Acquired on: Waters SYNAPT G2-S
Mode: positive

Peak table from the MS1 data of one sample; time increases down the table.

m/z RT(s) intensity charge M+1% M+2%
279.157 453 5.7e2 - - -
493.275 458 1.9e3 - - -
537.299 458 8.4e2 - - -
182.963 458 5.3e2 - - -
220.113 458 4.8e2 - - -
233.153 458 4.2e2 - - -
261.144 458 3.9e2 - - -
158.962 458 3.6e2 - - -
125.972 458 2.1e2 - - -
104.071 458 1.9e2 - - -
108.962 458 1.9e2 - - -
449.250 461 1.4e3 - - -
140.992 461 8.0e2 - - -
171.120 461 3.2e2 - - -
261.131 461 2.9e2 - - -
353.194 461 2.5e2 - - -
191.105 461 2.4e2 - - -
127.968 461 1.6e2 - - -
142.986 466 4.1e2 - - -
178.123 466 2.5e2 - - -
491.259 469 6.3e2 - - -
133.975 469 4.8e2 - - -
293.210 469 3.5e2 - - -
236.166 469 3.3e2 - - -
218.157 469 2.7e2 - - -
350.254 474 2.0e3 - - -
144.982 474 3.8e2 - - -
239.089 474 3.4e2 - - -
108.068 474 2.3e2 - - -
125.095 474 1.5e2 - - -
283.222 474 1.3e2 - - -
259.167 477 5.2e2 - - -
193.129 477 3.5e2 - - -
174.128 477 3.3e2 - - -
119.957 477 3.0e2 - - -
140.977 477 1.8e2 - - -
239.162 481 1.7e3 - - -
329.208 481 1.1e3 - - -
311.218 481 2.2e2 - - -
337.235 486 2.5e3 - - -
329.230 486 1.3e3 - - -
117.960 486 1.3e3 - - -
119.085 486 8.7e2 - - -
304.299 486 6.3e2 - - -
429.239 486 5.9e2 - - -
345.204 486 4.8e2 - - -
233.078 486 4.4e2 - - -
153.067 486 4.2e2 - - -
305.208 486 2.4e2 - - -
141.067 486 2.2e2 - - -
120.081 486 1.8e2 - - -
167.057 486 1.8e2 - - -
333.154 486 1.7e2 - - -
307.187 489 1.5e3 - - -
253.141 489 1.4e3 - - -
105.033 489 5.1e2 - - -
215.123 489 2.7e2 - - -
133.931 489 1.6e2 - - -
235.203 494 2.8e2 - - -
325.199 494 1.9e2 - - -
335.124 494 1.7e2 - - -
375.212 497 1.2e3 - - -
286.310 497 9.6e2 - - -
367.246 497 8.1e2 - - -
405.173 497 3.0e2 - - -
283.187 497 2.1e2 - - -
249.184 502 7.3e2 - - -
125.107 502 3.2e2 - - -
145.955 502 3.1e2 - - -
280.096 502 2.8e2 - - -
138.102 502 2.6e2 - - -
177.128 502 2.2e2 - - -
122.097 502 2.0e2 - - -
385.178 505 1.3e3 - - -
140.995 505 6.1e2 - - -
273.165 505 5.5e2 - - -
321.203 505 4.0e2 - - -
112.967 505 3.6e2 - - -
201.074 505 3.3e2 - - -
137.965 505 2.4e2 - - -
162.102 505 2.0e2 - - -
436.344 509 7.7e2 - - -
167.986 509 4.1e2 - - -
315.176 509 3.0e2 - - -
441.297 509 2.5e2 - - -
109.075 509 2.4e2 - - -
118.968 509 2.3e2 - - -
229.071 509 1.5e2 - - -
100.510 513 8.4e2 - - -
215.890 513 4.8e2 - - -
302.079 513 3.0e2 - - -
135.971 513 2.5e2 - - -
193.132 513 1.8e2 - - -
263.198 517 1.1e3 - - -
207.113 517 2.6e2 - - -
143.959 522 7.0e2 - - -
105.954 522 3.3e2 - - -
659.372 525 2.2e3 - - -
313.234 525 1.0e3 - - -
165.991 525 8.3e2 - - -
126.960 530 9.3e2 - - -
177.113 530 8.8e2 - - -
149.024 533 1.7e3 - - -
277.214 533 1.4e3 - - -
133.086 533 6.5e2 - - -
551.830 542 2.1e3 - - -
283.224 545 1.8e3 - - -
668.399 545 1.4e3 - - -
327.250 545 1.2e3 - - -
713.428 545 8.5e2 - - -
174.090 545 4.3e2 - - -
550.429 550 1.9e3 - - -
291.230 550 1.3e3 - - -
345.236 550 7.4e2 - - -
243.884 550 7.2e2 - - -
363.250 554 2.3e3 - - -
619.436 554 1.4e3 - - -
133.064 554 1.3e3 - - -
366.239 554 8.5e2 - - -
321.239 554 8.3e2 - - -
492.299 554 7.2e2 - - -
343.222 554 4.5e2 - - -
132.056 554 3.8e2 - - -
679.425 554 2.5e2 - - -
399.213 558 1.1e3 - - -
309.204 558 7.6e2 - - -
385.178 558 4.3e2 - - -
305.245 562 1.3e3 - - -
705.129 562 6.2e2 - - -
451.043 562 5.6e2 - - -
635.411 562 4.6e2 - - -
579.349 565 1.6e3 - - -
379.113 565 1.6e3 - - -
395.087 565 7.3e2 - - -
236.167 565 6.9e2 - - -
447.101 565 6.9e2 - - -
488.365 565 6.7e2 - - -
343.131 565 6.0e2 - - -
207.110 565 5.0e2 - - -
503.335 565 4.7e2 - - -
285.203 565 4.5e2 - - -
463.072 565 3.7e2 - - -
444.342 565 3.7e2 - - -
152.022 565 3.6e2 - - -
114.091 565 3.5e2 - - -
280.095 565 3.5e2 - - -
114.066 570 1.1e3 - - -
491.297 570 9.2e2 - - -
366.138 570 6.0e2 - - -
181.072 570 5.3e2 - - -
664.516 570 4.6e2 - - -
707.129 570 4.3e2 - - -
467.018 570 4.3e2 - - -
347.130 570 4.2e2 - - -
185.889 570 3.1e2 - - -
373.231 574 1.9e3 - - -
445.166 574 1.2e3 - - -
319.260 574 1.1e3 - - -
239.089 574 6.1e2 - - -
136.022 574 5.7e2 - - -
381.110 574 5.6e2 - - -
577.242 574 5.4e2 - - -
138.055 574 5.4e2 - - -
391.281 574 5.3e2 - - -
139.087 574 4.9e2 - - -
359.105 574 4.7e2 - - -
706.129 574 3.9e2 - - -
104.071 574 3.5e2 - - -
259.094 574 3.0e2 - - -
621.271 574 2.7e2 - - -
227.125 574 2.5e2 - - -
184.889 578 2.1e3 - - -
171.149 578 1.8e3 - - -
213.146 578 9.2e2 - - -
595.343 578 6.9e2 - - -
684.201 578 6.8e2 1 68 -
449.199 578 6.6e2 - - -
339.249 578 5.5e2 - - -
413.288 578 5.4e2 - - -
459.305 578 3.9e2 - - -
362.762 578 3.6e2 - - -
141.066 578 3.2e2 - - -
489.194 578 3.0e2 - - -
181.095 578 3.0e2 - - -
378.734 578 2.4e2 - - -
493.224 578 2.4e2 - - -
256.263 582 2.4e3 - - -
547.359 582 1.9e3 - - -
301.075 582 1.7e3 - - -
501.338 582 7.5e2 - - -
332.331 582 7.3e2 - - -
268.850 582 7.2e2 - - -
284.814 582 6.9e2 - - -
271.188 582 6.5e2 - - -
156.042 582 5.2e2 - - -
252.876 582 4.9e2 - - -
320.863 582 4.2e2 - - -
241.177 582 3.6e2 - - -
371.250 582 3.4e2 - - -
665.298 582 3.1e2 - - -
